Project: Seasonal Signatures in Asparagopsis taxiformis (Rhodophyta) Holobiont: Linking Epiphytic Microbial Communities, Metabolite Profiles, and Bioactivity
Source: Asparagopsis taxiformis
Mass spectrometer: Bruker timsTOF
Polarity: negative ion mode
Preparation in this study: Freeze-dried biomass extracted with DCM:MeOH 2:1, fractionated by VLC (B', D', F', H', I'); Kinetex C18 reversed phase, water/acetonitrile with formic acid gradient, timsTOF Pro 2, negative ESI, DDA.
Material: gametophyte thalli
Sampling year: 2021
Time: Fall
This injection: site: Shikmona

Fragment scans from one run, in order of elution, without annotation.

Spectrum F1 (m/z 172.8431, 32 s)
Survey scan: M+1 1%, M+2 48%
Product m/z	Abund
128.893	94
130.852	7
172.842	100

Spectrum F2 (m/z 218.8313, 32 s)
Product m/z	Abund
126.905	14
172.843	100
174.841	63

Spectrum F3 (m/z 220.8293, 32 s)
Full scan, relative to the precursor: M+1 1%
Product m/z	Abund
126.905	100
174.842	15
175.843	7
220.830	8

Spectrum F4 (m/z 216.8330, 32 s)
Product m/z	Abund
126.905	5
170.845	40
172.843	100
174.841	45

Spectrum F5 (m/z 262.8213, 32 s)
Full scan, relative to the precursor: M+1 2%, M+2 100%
Product m/z	Abund
126.905	100
218.831	46
220.830	7

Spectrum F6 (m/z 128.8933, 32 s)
Product m/z	Abund
126.905	100

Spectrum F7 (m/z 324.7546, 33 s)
Product m/z	Abund
126.905	100

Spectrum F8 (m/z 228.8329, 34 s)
Product m/z	Abund
126.905	100

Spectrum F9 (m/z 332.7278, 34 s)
Product m/z	Abund
117.021	3
126.906	100
143.034	3
230.811	4
332.732	4

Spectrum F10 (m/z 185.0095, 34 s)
Product m/z	Abund
126.906	100

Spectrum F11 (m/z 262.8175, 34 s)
Product m/z	Abund
126.905	100
218.831	49
220.831	11

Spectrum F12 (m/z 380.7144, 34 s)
Product m/z	Abund
126.905	100
380.715	12

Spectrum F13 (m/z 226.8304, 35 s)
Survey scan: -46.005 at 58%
Product m/z	Abund
126.905	100
166.025	9
226.830	65

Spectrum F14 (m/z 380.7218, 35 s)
Product m/z	Abund
126.905	100

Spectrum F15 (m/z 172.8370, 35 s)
Product m/z	Abund
128.893	56
172.841	100

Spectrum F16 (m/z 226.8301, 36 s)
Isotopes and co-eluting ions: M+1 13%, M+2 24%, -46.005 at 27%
Product m/z	Abund
126.906	99
226.832	100

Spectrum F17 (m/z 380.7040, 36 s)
Product m/z	Abund
126.905	100

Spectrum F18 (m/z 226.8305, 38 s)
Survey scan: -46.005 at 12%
Product m/z	Abund
126.904	56
226.830	100

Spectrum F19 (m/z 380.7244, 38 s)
Product m/z	Abund
126.905	100

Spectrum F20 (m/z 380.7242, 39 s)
Product m/z	Abund
126.905	100

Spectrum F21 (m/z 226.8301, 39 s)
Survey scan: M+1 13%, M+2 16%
Product m/z	Abund
100.928	22
126.905	27
226.830	100

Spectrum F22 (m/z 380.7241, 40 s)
Product m/z	Abund
126.905	100

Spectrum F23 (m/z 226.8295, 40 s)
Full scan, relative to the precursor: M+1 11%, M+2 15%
Product m/z	Abund
126.906	11
226.831	100

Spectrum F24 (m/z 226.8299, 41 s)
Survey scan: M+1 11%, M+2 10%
Product m/z	Abund
100.926	26
126.904	26
226.830	100

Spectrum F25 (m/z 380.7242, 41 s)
Product m/z	Abund
126.905	100

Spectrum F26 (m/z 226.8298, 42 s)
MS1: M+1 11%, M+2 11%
Product m/z	Abund
100.926	10
226.829	100

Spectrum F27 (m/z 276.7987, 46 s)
Product m/z	Abund
126.905	100
276.798	31

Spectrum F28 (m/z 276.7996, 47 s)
Product m/z	Abund
126.905	100
276.800	47

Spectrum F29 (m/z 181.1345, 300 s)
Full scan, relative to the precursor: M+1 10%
Product m/z	Abund
181.158	100

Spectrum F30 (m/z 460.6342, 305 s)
Product m/z	Abund
126.904	100
240.836	70
252.751	45
